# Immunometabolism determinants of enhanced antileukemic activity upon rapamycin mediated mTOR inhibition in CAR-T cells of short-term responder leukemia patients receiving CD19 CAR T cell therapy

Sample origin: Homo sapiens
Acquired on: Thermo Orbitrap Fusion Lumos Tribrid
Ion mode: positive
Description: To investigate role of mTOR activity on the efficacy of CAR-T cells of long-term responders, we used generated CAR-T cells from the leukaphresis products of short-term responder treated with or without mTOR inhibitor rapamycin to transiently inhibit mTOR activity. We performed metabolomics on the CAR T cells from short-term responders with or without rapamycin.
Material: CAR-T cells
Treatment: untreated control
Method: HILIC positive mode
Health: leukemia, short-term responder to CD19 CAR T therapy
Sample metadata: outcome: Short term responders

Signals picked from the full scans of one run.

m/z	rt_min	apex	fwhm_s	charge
141.9834	10.37	1.2e5	21	-
276.1012	10.38	1.5e6	5	1
114.0662	10.38	1.5e5	6	-
199.9990	10.38	1.4e5	21	-
157.1084	10.38	1.4e5	21	-
353.2434	10.38	1.3e5	4	-
203.0526	10.39	8.9e5	2	-
242.0774	10.39	3.8e5	2	-
219.0266	10.39	2.8e5	2	-
236.9983	10.39	1.3e5	4	-
129.1022	10.39	1.2e5	27	-
298.0834	10.40	6.9e5	4	-
125.1303	10.40	5.8e5	2	-
79.1247	10.40	2.8e5	3	-
162.9070	10.40	2.3e5	5	-
107.9668	10.40	2.3e5	3	-
186.0745	10.41	8.2e5	2	-
187.1442	10.41	7.6e5	2	-
133.9824	10.41	6.3e5	3	-
328.0896	10.41	5.8e5	2	-
180.9785	10.41	5.0e5	6	-
359.1245	10.41	3.5e5	4	-
363.0967	10.41	2.2e5	2	-
430.1614	10.41	1.9e5	5	-
320.0650	10.41	1.9e5	2	-
264.0594	10.41	1.3e5	2	-
226.9880	10.42	1.0e6	3	-
128.9535	10.42	1.0e6	3	-
202.9692	10.42	1.0e6	2	-
162.0501	10.42	8.9e5	3	-
262.9817	10.42	7.1e5	4	-
280.9542	10.42	3.7e5	2	-
271.9730	10.42	3.1e5	2	-
292.9600	10.43	1.4e6	3	-
333.1005	10.43	1.2e6	2	-
366.9755	10.43	1.1e6	2	-
297.9889	10.43	8.3e5	2	-
274.0830	10.43	5.6e5	2	-
173.0784	10.43	4.6e5	3	-
344.9845	10.44	8.9e5	3	-
